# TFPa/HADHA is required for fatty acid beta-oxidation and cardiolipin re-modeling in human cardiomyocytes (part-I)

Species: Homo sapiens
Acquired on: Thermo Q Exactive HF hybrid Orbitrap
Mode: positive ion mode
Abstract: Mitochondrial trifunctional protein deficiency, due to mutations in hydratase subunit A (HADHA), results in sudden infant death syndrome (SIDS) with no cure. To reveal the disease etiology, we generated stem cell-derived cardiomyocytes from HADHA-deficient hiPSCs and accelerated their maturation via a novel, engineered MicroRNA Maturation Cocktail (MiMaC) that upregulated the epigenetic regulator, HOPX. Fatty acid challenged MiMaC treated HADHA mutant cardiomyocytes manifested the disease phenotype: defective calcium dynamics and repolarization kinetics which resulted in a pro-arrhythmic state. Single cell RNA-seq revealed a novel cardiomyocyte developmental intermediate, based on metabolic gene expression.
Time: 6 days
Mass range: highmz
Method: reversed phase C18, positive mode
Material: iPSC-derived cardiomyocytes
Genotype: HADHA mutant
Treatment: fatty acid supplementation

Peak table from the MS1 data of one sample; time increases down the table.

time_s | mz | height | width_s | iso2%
646 | 1770.5514 | 6.4e5 | 5 | -
646 | 1788.6028 | 9.7e5 | 4 | 25
647 | 1792.5547 | 2.7e6 | 4 | 80
648 | 1818.5726 | 7.3e5 | 8 | 80
653 | 1844.5900 | 6.6e5 | 4 | 92
653 | 1870.6051 | 5.3e5 | 3 | 87
666 | 1770.5711 | 4.7e6 | 4 | 81
666 | 1744.5560 | 3.9e6 | 4 | 76
666 | 1765.6170 | 1.9e6 | 4 | 81
666 | 1718.5402 | 1.7e6 | 4 | 75
666 | 1739.6017 | 1.7e6 | 4 | 75
666 | 1713.5854 | 7.8e5 | 4 | 78
668 | 1796.5860 | 3.3e6 | 5 | 84
668 | 1791.6317 | 1.4e6 | 4 | 84
668 | 1822.6012 | 1.3e6 | 5 | 81
668 | 1817.6469 | 4.7e5 | 4 | 93
669 | 1849.6218 | 3.8e5 | 5 | -
673 | 1380.2545 | 4.4e5 | 4 | 55
673 | 1432.2857 | 1.4e6 | 4 | 59
674 | 1427.3311 | 6.2e5 | 4 | 62
688 | 1800.6228 | 3.7e5 | 3 | 83
695 | 1440.3243 | 1.8e6 | 7 | -
697 | 1431.3617 | 1.4e8 | 4 | 59
697 | 1414.3339 | 8.8e6 | 4 | 57
697 | 1436.3113 | 3.1e7 | 7 | 62
697 | 1431.1496 | 7.8e5 | 4 | 64
697 | 1433.5758 | 5.0e5 | 4 | -
697 | 1431.5730 | 7.3e5 | 4 | -
697 | 1432.5319 | 4.7e5 | 4 | -
699 | 1494.2700 | 4.3e5 | 3 | 83
723 | 1281.0561 | 1.4e6 | 2 | 48
723 | 1286.0088 | 4.9e5 | 2 | 48
723 | 1351.1337 | 3.7e5 | 2 | 55
729 | 1263.1907 | 4.4e6 | 2 | 50
733 | 1331.2524 | 1.5e7 | 2 | 55
733 | 1336.1992 | 8.7e5 | 2 | 59
733 | 1394.1643 | 4.0e5 | 2 | 87
736 | 1399.3158 | 8.8e6 | 2 | 61
736 | 1404.2611 | 5.7e5 | 2 | 67
739 | 1467.3778 | 1.4e6 | 2 | 69
